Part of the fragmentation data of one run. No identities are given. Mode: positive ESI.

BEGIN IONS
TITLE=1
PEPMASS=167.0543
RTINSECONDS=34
84.9586 33
102.9690 26
121.9797 7
124.0256 8
124.0509 28
124.0859 19
125.0534 5
125.9709 6
125.9865 12
140.9545 9
143.9952 17
144.9850 7
162.0083 22
167.0552 100
END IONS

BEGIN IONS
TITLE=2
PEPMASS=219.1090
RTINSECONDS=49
116.0151 15
132.9729 22
164.0845 17
178.9199 22
184.0923 18
191.9443 17
202.1036 17
210.9588 23
210.9870 16
214.9249 19
217.1043 100
219.1069 26
END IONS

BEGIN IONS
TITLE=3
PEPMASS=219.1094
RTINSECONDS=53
98.9727 16
172.9472 11
179.0413 13
193.0577 17
194.9522 16
216.2072 13
217.1031 100
219.1111 57
END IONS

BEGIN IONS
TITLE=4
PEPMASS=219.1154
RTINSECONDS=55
87.0359 21
105.0425 16
140.9982 18
172.1314 16
177.9344 22
184.0871 16
190.9577 10
194.9423 13
195.0106 21
208.0618 16
217.1047 100
END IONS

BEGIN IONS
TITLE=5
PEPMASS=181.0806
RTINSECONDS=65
97.9696 55
113.9640 22
115.9785 16
119.0805 23
121.0642 14
131.9714 14
138.0643 100
139.0628 15
139.9667 13
152.9463 14
158.9728 14
159.9684 47
176.9796 13
END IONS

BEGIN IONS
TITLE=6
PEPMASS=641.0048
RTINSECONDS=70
206.9612 26
213.0721 19
228.9691 13
331.9488 17
338.0002 20
364.9129 16
374.9334 20
389.9783 15
482.0175 25
491.7976 26
516.9260 19
520.7318 15
536.8006 13
542.0163 15
570.2415 19
596.9470 21
602.0192 16
602.6638 19
603.0312 19
621.9949 17
640.9981 100
END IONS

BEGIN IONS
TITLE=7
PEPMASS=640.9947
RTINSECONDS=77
109.1024 62
337.2098 57
362.9449 45
404.7125 38
412.0320 81
457.9874 43
502.7251 45
596.0564 81
597.9666 52
602.0314 90
615.1917 55
620.1296 71
639.0144 100
END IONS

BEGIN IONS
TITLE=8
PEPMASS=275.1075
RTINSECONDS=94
143.9456 8
152.9603 8
156.9758 6
157.0175 5
187.1422 10
210.9490 5
212.9427 6
217.1087 12
236.9471 10
252.9141 5
255.9490 6
259.8358 5
263.0730 6
275.1060 100
END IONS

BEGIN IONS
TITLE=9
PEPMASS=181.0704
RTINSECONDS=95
88.9307 12
95.9723 18
97.9684 26
124.0513 86
131.9740 15
141.9587 53
159.9695 100
160.0611 18
175.9802 18
179.1227 17
END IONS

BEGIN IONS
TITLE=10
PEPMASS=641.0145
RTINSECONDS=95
204.9688 44
285.9518 35
290.8924 42
330.9528 47
352.0131 47
371.9643 42
379.0512 89
445.0988 42
457.9683 53
485.1566 44
486.8974 40
508.6037 47
562.0073 47
562.9380 51
577.7238 31
582.0073 31
599.9489 35
601.1959 33
601.9793 33
602.0239 100
619.9655 31
622.0457 33
END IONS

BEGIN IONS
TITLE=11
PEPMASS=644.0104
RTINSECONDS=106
376.9971 3
404.9972 3
455.9716 2
455.9938 4
504.9131 2
532.8952 3
534.8661 3
566.7396 2
575.0746 3
599.3176 5
602.0288 3
603.0565 3
619.9741 3
637.9673 3
640.9998 11
641.4960 4
644.0089 100
END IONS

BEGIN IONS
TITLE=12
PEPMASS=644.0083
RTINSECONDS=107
184.9628 4
205.0886 3
227.9138 3
261.0111 4
261.1251 4
318.9063 3
385.8649 5
435.9888 3
496.8688 3
502.0036 3
563.0357 3
572.8343 3
577.1502 3
581.9800 3
582.0135 4
602.0009 9
603.0319 7
606.7219 3
622.0195 5
640.9988 16
642.0135 3
644.0112 100
END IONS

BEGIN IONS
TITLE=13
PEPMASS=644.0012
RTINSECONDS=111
179.0011 28
264.9904 19
278.0934 23
288.9219 19
329.9693 18
357.9557 19
362.7857 23
367.1591 24
372.9358 21
421.1005 22
472.9034 30
485.9667 26
515.1867 21
519.9715 24
528.9826 23
552.5080 24
557.7921 45
602.0170 32
609.1210 31
640.9999 100
641.4894 32
END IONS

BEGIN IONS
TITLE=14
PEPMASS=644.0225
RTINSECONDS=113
128.0623 33
163.0045 25
313.9405 32
403.7693 41
493.2130 40
498.9798 27
502.9538 31
517.8471 31
517.9937 45
522.4619 28
556.2023 39
582.0242 100
602.0345 56
617.9365 33
620.3892 28
620.6835 60
623.0464 37
627.0903 43
639.9492 32
641.0030 67
641.0392 67
641.4915 93
END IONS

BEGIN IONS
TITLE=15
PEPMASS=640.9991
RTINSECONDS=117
186.9567 18
210.9162 28
270.0007 21
270.8277 29
288.9264 32
311.0004 24
397.0774 31
404.8121 23
424.3419 37
429.3723 22
484.8486 23
486.7046 22
489.7399 20
503.7285 23
519.0056 30
538.0128 19
576.8230 33
582.0242 31
590.7838 19
602.0209 96
622.4518 22
641.0017 100
END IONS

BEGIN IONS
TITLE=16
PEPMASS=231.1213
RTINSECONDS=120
137.9682 5
155.9751 8
159.1132 7
170.9288 13
194.9561 11
214.9996 6
215.0879 8
231.1184 100
END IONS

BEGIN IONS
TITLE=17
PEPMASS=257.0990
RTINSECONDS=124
100.0744 6
133.0847 5
136.0521 6
155.0235 6
177.1074 7
180.9599 5
187.0151 12
189.0232 6
252.9469 7
255.1449 6
257.0972 100
END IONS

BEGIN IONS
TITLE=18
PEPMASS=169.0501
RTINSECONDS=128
78.9980 10
97.9674 6
104.0292 8
134.0217 8
134.9734 8
135.0474 11
140.9484 9
147.0344 8
151.0959 7
151.1166 7
169.0510 100
END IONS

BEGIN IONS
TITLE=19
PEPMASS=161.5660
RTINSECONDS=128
113.0361 26
117.9825 11
125.9572 15
126.0444 34
139.0506 100
145.0169 9
148.0532 24
149.0550 16
END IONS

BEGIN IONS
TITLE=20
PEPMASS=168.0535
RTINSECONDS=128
84.9563 14
85.9468 7
113.0359 14
117.0376 7
126.0462 16
135.0486 9
139.0479 14
143.9948 17
146.0425 9
148.0562 14
153.0869 8
162.0046 10
163.0279 9
168.0542 100
END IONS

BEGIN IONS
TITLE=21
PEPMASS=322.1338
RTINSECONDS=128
178.0611 4
251.0814 5
262.1319 6
320.1389 100
322.1355 23
END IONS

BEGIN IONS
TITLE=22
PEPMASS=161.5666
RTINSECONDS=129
100.0305 27
114.9506 23
126.0437 36
127.9749 15
139.0505 100
139.9823 13
148.0570 19
END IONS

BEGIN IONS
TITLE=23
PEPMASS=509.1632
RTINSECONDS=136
87.0147 7
117.0697 8
143.0279 10
143.0972 8
164.0378 8
180.1089 7
183.0478 6
198.0840 8
207.0568 9
207.9395 7
253.9621 7
297.1373 7
387.0885 6
394.8814 7
405.2085 6
417.1910 7
434.5223 12
439.2025 7
441.1062 7
491.1835 7
507.2538 9
509.1638 100
END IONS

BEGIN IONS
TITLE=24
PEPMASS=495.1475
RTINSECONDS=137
99.9859 7
216.8486 7
218.0337 10
222.1201 9
227.0820 7
267.8254 8
287.1471 9
293.3428 15
297.1568 8
306.8953 11
321.0241 8
323.8722 7
361.1125 10
389.9612 7
399.1258 11
408.0384 7
419.0181 9
424.0063 7
452.8307 8
454.7831 9
493.1740 8
495.1472 100
END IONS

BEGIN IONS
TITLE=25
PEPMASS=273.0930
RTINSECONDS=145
158.0518 7
165.1005 7
170.0946 6
187.0857 7
188.9985 7
202.0774 9
208.9615 7
209.9558 7
212.2059 8
212.9711 6
220.0250 6
225.0100 8
239.9008 5
248.9514 7
250.9133 5
264.1393 7
271.1925 7
273.0935 100
END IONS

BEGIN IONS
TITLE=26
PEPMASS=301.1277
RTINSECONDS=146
142.1221 9
149.1278 7
159.0709 5
167.9426 5
168.1125 7
178.9462 7
228.9995 6
237.1487 5
238.1476 4
251.8869 5
257.9879 5
259.0218 5
268.0833 5
279.0056 4
283.1749 11
294.9489 8
296.8379 4
301.1265 100
END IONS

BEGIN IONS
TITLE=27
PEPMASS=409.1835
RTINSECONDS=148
407.1882 100
409.1846 75
END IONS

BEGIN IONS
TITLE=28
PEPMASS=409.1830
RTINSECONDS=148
349.1834 6
407.1886 72
409.1828 100
END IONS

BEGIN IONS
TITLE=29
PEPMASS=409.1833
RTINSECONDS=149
349.1844 10
407.1884 100
409.1859 32
END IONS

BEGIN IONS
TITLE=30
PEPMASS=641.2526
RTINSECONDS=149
89.0592 13
133.0838 20
156.0105 11
177.1104 10
271.0330 12
371.2277 100
372.2302 21
END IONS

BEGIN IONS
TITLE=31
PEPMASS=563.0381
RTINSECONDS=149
263.2701 4
293.0137 100
294.0174 12
295.0089 5
311.0278 11
363.0023 4
481.2767 4
515.1564 4
END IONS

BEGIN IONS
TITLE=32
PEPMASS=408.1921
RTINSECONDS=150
349.1821 38
350.1834 5
408.1923 100
END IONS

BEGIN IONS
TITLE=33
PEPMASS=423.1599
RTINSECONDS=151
105.0701 5
120.0676 8
133.0660 11
189.0440 5
207.0532 14
217.0430 7
233.0645 8
266.0690 5
277.0929 6
280.9243 7
281.9881 6
297.0754 5
321.1413 10
354.1763 7
363.1628 6
364.1628 7
386.4076 9
403.1362 6
406.1481 5
408.1320 5
421.1658 100
423.1609 66
END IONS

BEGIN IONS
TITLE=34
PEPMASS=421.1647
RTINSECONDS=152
101.0689 3
132.9755 5
139.0379 7
152.9460 3
164.9463 3
177.0498 5
189.0442 3
218.0530 7
251.0758 4
305.1556 5
313.2176 5
315.1667 4
337.1095 3
340.9892 3
361.2820 5
363.1578 9
375.1881 3
393.4177 4
403.1373 5
403.1742 3
419.1793 5
421.1682 100
END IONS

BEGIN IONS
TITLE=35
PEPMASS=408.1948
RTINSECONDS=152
107.0902 4
128.0874 4
140.8766 3
151.1219 4
174.0635 3
179.0802 3
194.0130 4
206.0855 3
238.1037 4
241.0318 3
245.1495 3
251.8716 4
259.0930 3
269.1165 3
291.0006 4
296.9858 4
319.1606 4
346.2947 3
349.1814 47
364.0121 3
406.0727 4
408.1951 100
END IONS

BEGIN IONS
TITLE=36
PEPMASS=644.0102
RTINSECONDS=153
217.9888 5
243.1677 4
279.0841 4
303.0755 3
319.1528 3
327.9990 3
430.2359 3
511.9142 3
521.0764 3
540.0018 3
550.0679 5
569.1877 5
582.0132 3
594.2930 5
598.9603 4
609.1606 4
619.9677 4
641.0205 16
641.5172 4
642.0289 5
642.2583 3
644.0119 100
END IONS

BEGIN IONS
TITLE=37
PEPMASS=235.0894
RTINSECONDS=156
90.0041 7
100.9912 9
133.0860 5
137.0345 8
138.0314 16
146.0406 13
147.0376 27
152.0575 15
157.0203 8
160.0461 17
161.0424 7
162.9869 9
179.0001 13
190.0559 7
203.0080 8
204.0690 8
205.0156 35
209.0517 7
213.0710 17
215.0698 8
226.0874 8
235.0905 100
END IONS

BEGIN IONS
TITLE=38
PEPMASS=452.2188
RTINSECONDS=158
393.2083 52
394.2140 7
452.2182 100
END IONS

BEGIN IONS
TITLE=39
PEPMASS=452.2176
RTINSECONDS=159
393.2076 51
394.2114 8
395.2065 2
448.7835 2
452.2180 100
END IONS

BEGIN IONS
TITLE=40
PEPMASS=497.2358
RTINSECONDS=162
495.2423 72
497.2363 100
END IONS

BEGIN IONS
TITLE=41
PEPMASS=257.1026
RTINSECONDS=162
110.0143 10
116.9603 14
125.0229 10
132.9631 7
138.0326 19
142.9581 9
147.0359 75
148.0357 9
160.9931 15
182.0569 28
192.9975 11
196.0836 9
202.9965 7
203.0715 7
204.0721 14
205.0148 36
205.0677 10
229.0426 7
235.0896 20
249.0423 14
251.0537 9
257.1032 100
END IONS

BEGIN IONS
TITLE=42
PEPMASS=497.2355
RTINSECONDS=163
437.2359 10
495.2406 100
497.2346 48
END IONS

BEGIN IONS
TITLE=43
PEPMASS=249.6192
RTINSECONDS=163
100.9907 9
107.0479 5
139.0528 7
145.0157 10
161.0653 31
163.0085 5
163.0259 15
164.0801 5
174.0653 7
181.0428 7
183.0769 15
184.0812 5
189.0415 26
191.0671 6
196.0913 22
197.1009 5
205.0902 20
207.0524 45
223.0609 6
227.1024 100
233.0732 31
237.0592 5
END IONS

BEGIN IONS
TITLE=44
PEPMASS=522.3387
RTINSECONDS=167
89.0590 46
133.0853 47
177.1118 22
221.1384 7
459.2801 4
503.3058 100
504.3088 22
505.3113 6
520.3326 90
END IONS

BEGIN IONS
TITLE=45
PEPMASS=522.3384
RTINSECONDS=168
89.0592 45
133.0853 51
134.0890 4
177.1117 21
221.1372 5
265.1646 4
503.3067 100
504.3082 22
505.3121 5
520.3320 85
522.3397 6
END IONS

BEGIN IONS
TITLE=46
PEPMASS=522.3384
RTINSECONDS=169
89.0591 49
133.0854 52
177.1117 24
221.1374 7
503.3055 100
504.3088 27
505.3105 7
520.3325 96
522.3357 6
END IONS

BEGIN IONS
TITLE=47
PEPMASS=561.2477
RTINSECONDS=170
109.0643 6
133.0858 12
160.9812 6
174.0477 6
195.0544 5
198.1341 6
202.0816 7
202.1064 6
219.0384 7
314.8236 5
338.9993 5
343.0666 5
376.0681 5
380.9160 8
415.2401 8
445.1108 5
516.1161 4
521.2528 6
535.9827 5
559.1349 5
559.2133 7
561.2454 100
END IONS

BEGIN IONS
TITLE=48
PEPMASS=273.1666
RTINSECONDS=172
85.0991 7
89.0583 15
97.9618 8
123.0407 7
131.9722 5
133.0849 9
170.0755 8
185.0083 5
243.0443 7
251.0892 7
273.1669 100
END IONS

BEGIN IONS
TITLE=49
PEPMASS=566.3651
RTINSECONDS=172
89.0593 35
133.0855 37
177.1113 16
547.3313 62
548.3361 15
564.3589 100
566.3633 5
END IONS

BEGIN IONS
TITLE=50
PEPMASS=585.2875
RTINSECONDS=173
583.2950 47
585.2885 100
END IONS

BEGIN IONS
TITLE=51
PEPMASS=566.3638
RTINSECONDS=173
89.0592 35
133.0853 35
177.1115 14
547.3315 63
548.3358 18
564.3588 100
566.3657 6
END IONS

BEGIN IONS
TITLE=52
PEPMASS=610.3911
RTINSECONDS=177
89.0592 30
133.0854 30
177.1119 13
591.3588 46
592.3622 13
608.3856 100
610.3923 6
END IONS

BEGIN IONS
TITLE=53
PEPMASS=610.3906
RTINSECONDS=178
89.0591 34
133.0852 30
177.1114 15
591.3584 46
592.3619 13
608.3857 100
610.3918 7
END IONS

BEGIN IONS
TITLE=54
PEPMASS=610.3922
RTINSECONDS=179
89.0592 31
133.0855 28
177.1113 14
591.3588 40
592.3608 12
608.3850 100
610.3908 7
END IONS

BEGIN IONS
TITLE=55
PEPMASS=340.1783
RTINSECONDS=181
89.0602 3
133.0842 3
134.0866 1
142.0390 1
144.0789 1
149.9444 1
166.0908 1
177.1216 1
222.1349 1
242.1151 1
260.0059 1
305.8066 1
306.8716 1
310.0862 1
315.6626 1
316.1647 1
329.6877 1
334.3068 1
337.6697 1
338.1716 1
338.6759 1
340.1785 100
END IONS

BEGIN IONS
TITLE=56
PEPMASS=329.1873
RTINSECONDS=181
89.0600 100
107.0721 5
133.0848 61
134.0859 10
142.0579 4
144.0763 64
166.0905 63
177.1113 32
178.1136 14
188.1042 18
210.1126 8
221.1390 20
222.1466 4
266.1661 5
268.8726 4
303.0933 5
319.1935 5
329.1854 10
END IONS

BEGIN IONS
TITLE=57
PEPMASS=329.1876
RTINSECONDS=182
89.0589 100
107.0712 10
122.0627 5
133.0021 7
133.0837 65
144.0783 35
166.0885 25
173.0595 6
177.1137 26
188.1044 11
189.1236 9
193.0623 5
211.0767 8
211.1466 6
221.1405 6
232.1216 6
249.0223 5
277.0849 7
281.0974 6
303.6747 7
308.0809 6
311.1450 6
END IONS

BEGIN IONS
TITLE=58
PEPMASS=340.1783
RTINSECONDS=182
90.0620 1
91.0635 1
134.0893 1
142.0340 1
144.0620 1
160.9999 1
175.0913 1
176.0973 1
177.1190 1
189.1018 1
204.9122 1
221.1355 1
245.0913 1
283.1866 1
297.1604 1
307.1428 1
329.6708 1
338.1675 3
340.1783 100
END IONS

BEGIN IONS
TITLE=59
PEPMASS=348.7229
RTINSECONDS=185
80.0547 10
89.0588 100
90.0618 6
102.0677 11
111.0719 5
124.0807 19
133.0849 83
144.0765 8
155.0997 15
164.1014 6
166.0917 15
168.1087 5
177.1109 40
188.1024 18
199.1249 23
210.1170 5
221.1358 16
239.1538 6
244.1571 4
340.2084 8
340.7065 7
347.1760 6
END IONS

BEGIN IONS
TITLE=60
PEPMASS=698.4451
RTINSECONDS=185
89.0589 30
133.0853 29
177.1116 11
679.4133 26
680.4146 10
696.4368 100
698.4451 8
END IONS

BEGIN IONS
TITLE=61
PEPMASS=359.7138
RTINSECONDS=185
89.0593 100
133.0856 68
139.0923 6
144.0763 16
166.0909 39
174.0736 6
177.1120 23
188.1034 40
196.0873 13
210.1174 15
221.1348 8
232.1309 12
251.0779 9
254.1420 9
277.0956 10
283.1856 7
329.1898 9
337.1721 16
351.2001 38
351.7008 23
352.2050 17
352.7012 7
END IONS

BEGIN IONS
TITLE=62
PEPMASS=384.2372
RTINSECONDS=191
80.0548 8
87.0429 9
89.0590 100
102.0667 20
124.0798 14
133.0857 99
146.0939 10
155.0991 40
164.1038 6
175.0962 5
177.1111 37
186.1147 4
199.1251 12
221.1387 16
265.1648 6
371.2303 4
END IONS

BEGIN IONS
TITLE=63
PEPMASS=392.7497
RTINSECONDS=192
87.0445 5
89.0583 49
131.0715 8
133.0855 100
144.0777 19
146.0974 12
155.1003 27
166.0899 21
175.1046 5
177.1130 46
178.1160 7
188.1010 11
195.1234 7
199.1242 15
208.1398 6
210.1125 7
221.1408 15
239.1487 9
243.1478 8
384.2419 7
384.7414 5
391.1954 11
END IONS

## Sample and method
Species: Homo sapiens
MS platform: maXis impact HD
Extract: 90% ethanol-water
Material: stool (fecal swab)
Method: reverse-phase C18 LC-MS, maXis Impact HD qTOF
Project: American Gut Phase 1 - Metabolomics
